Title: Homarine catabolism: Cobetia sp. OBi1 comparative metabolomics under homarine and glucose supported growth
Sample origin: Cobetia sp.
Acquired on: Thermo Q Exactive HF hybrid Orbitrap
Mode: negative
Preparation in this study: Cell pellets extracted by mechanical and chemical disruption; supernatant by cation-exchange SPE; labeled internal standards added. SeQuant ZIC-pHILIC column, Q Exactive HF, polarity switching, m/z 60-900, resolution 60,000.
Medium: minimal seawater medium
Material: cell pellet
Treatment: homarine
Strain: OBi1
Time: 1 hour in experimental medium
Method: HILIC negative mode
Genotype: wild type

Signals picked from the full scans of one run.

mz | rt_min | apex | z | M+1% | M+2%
96.976 | 17.67 | 2.9e5 | - | - | -
61.987 | 17.71 | 1.4e6 | - | - | -
91.029 | 17.71 | 8.9e5 | - | - | -
65.013 | 17.71 | 7.9e5 | - | - | -
82.029 | 17.71 | 5.0e5 | - | - | -
122.035 | 17.71 | 4.8e5 | - | - | -
131.035 | 17.71 | 4.4e5 | 1 | 6 | 24
66.009 | 17.71 | 4.2e5 | - | - | -
134.035 | 17.71 | 3.9e5 | - | - | -
107.024 | 17.71 | 3.6e5 | - | - | -
81.045 | 17.71 | 3.5e5 | - | - | -
118.040 | 17.71 | 2.9e5 | - | - | -
133.051 | 17.71 | 2.9e5 | - | - | -
99.019 | 17.71 | 2.8e5 | - | - | -
132.056 | 17.79 | 9.5e5 | - | - | -
90.970 | 17.90 | 3.4e5 | - | - | -
122.035 | 17.97 | 3.6e5 | - | - | -
91.029 | 18.04 | 8.1e5 | - | - | -
116.928 | 18.07 | 4.8e5 | - | - | -
100.985 | 18.09 | 3.8e5 | - | - | -
98.966 | 18.13 | 3.1e5 | - | - | -
137.940 | 18.25 | 3.5e5 | - | - | -
135.944 | 18.27 | 9.2e5 | - | - | -
96.976 | 18.29 | 2.8e5 | - | - | -
61.987 | 18.32 | 1.4e6 | - | - | -
61.987 | 18.39 | 1.4e6 | - | - | -
116.928 | 18.39 | 4.5e5 | - | - | -
98.966 | 18.43 | 3.0e5 | - | - | -
100.985 | 18.44 | 3.4e5 | - | - | -
61.987 | 18.48 | 1.4e6 | - | - | -
116.928 | 18.48 | 4.5e5 | - | - | -
96.976 | 18.50 | 2.8e5 | - | - | -
122.035 | 18.64 | 3.8e5 | - | - | -
61.987 | 18.77 | 1.1e6 | - | - | -
61.987 | 18.84 | 1.1e6 | - | - | -
90.970 | 18.86 | 3.2e5 | - | - | -
183.112 | 18.89 | 8.3e5 | - | - | -
137.940 | 18.89 | 3.1e5 | - | - | -
122.035 | 18.89 | 2.8e5 | - | - | -
96.976 | 18.89 | 2.8e5 | - | - | -
96.976 | 18.95 | 2.8e5 | - | - | -
122.035 | 18.98 | 5.0e5 | - | - | -
116.928 | 19.03 | 6.1e5 | - | - | -
95.979 | 19.03 | 4.7e5 | - | - | -
134.894 | 19.03 | 3.2e5 | - | - | -
90.970 | 19.03 | 2.9e5 | - | - | -
96.976 | 19.13 | 2.9e5 | - | - | -
96.976 | 19.26 | 3.1e5 | - | - | -
107.035 | 19.31 | 2.1e6 | 1 | 4 | -
65.013 | 19.31 | 1.1e6 | - | - | -
132.056 | 19.31 | 1.0e6 | 1 | 8 | 3
68.013 | 19.31 | 9.7e5 | 1 | 4 | -
145.051 | 19.31 | 8.4e5 | 1 | 7 | 5
92.024 | 19.31 | 8.2e5 | 1 | 5 | -
122.035 | 19.31 | 5.8e5 | - | - | -
134.035 | 19.31 | 4.9e5 | 1 | 6 | -
66.009 | 19.31 | 4.9e5 | - | - | -
131.035 | 19.31 | 4.8e5 | 1 | 6 | -
120.056 | 19.31 | 4.7e5 | 1 | 8 | -
107.024 | 19.31 | 4.3e5 | - | - | -
99.019 | 19.31 | 3.9e5 | - | - | -
86.024 | 19.31 | 3.8e5 | - | - | -
76.987 | 19.31 | 3.8e5 | - | - | -
121.051 | 19.31 | 3.5e5 | - | - | -
130.040 | 19.31 | 3.3e5 | 1 | 8 | 9
108.019 | 19.31 | 3.1e5 | - | - | -
118.040 | 19.31 | 3.1e5 | 1 | 11 | -
157.051 | 19.31 | 2.9e5 | - | - | -
121.040 | 19.31 | 2.8e5 | - | - | -
76.003 | 19.31 | 2.8e5 | - | - | -
61.987 | 19.32 | 1.3e6 | - | - | -
122.035 | 19.62 | 3.9e5 | - | - | -
100.985 | 19.62 | 3.9e5 | - | - | -
96.976 | 19.62 | 2.8e5 | - | - | -
61.987 | 19.65 | 1.1e6 | - | - | -
90.970 | 19.69 | 3.6e5 | - | - | -
92.024 | 19.79 | 4.0e5 | - | - | -
96.976 | 19.85 | 2.9e5 | - | - | -
96.969 | 19.88 | 5.3e5 | - | - | -
122.035 | 20.04 | 2.8e5 | - | - | -
96.976 | 20.13 | 2.8e5 | - | - | -
122.035 | 20.23 | 3.4e5 | - | - | -
61.987 | 20.25 | 1.3e6 | - | - | -
96.969 | 20.25 | 4.7e5 | - | - | -
90.970 | 20.25 | 3.7e5 | - | - | -
96.976 | 20.29 | 2.8e5 | - | - | -
61.987 | 20.30 | 1.3e6 | - | - | -
122.035 | 20.30 | 3.9e5 | - | - | -
134.035 | 20.53 | 3.3e5 | - | - | -
95.979 | 20.85 | 4.2e5 | - | - | -
116.928 | 20.87 | 5.0e5 | - | - | -
90.970 | 20.87 | 3.6e5 | - | - | -
122.035 | 21.00 | 3.3e5 | - | - | -
122.035 | 21.07 | 4.2e5 | - | - | -
61.987 | 21.08 | 1.2e6 | - | - | -
61.987 | 21.17 | 1.1e6 | - | - | -
122.035 | 21.17 | 4.1e5 | - | - | -
61.987 | 21.29 | 1.2e6 | - | - | -
99.019 | 21.29 | 3.5e5 | - | - | -
98.024 | 21.29 | 3.1e5 | - | - | -
90.970 | 21.31 | 3.4e5 | - | - | -
96.976 | 21.31 | 2.9e5 | - | - | -
122.035 | 21.43 | 5.1e5 | - | - | -
75.008 | 21.47 | 3.8e5 | - | - | -
100.985 | 21.49 | 4.2e5 | - | - | -
122.035 | 21.57 | 4.7e5 | - | - | -
90.970 | 21.57 | 3.7e5 | - | - | -
61.987 | 21.59 | 1.1e6 | - | - | -
122.035 | 21.64 | 4.3e5 | - | - | -
75.008 | 21.71 | 3.7e5 | - | - | -
107.024 | 21.75 | 3.4e5 | - | - | -
122.035 | 21.84 | 6.4e5 | - | - | -
76.987 | 21.87 | 3.8e5 | - | - | -
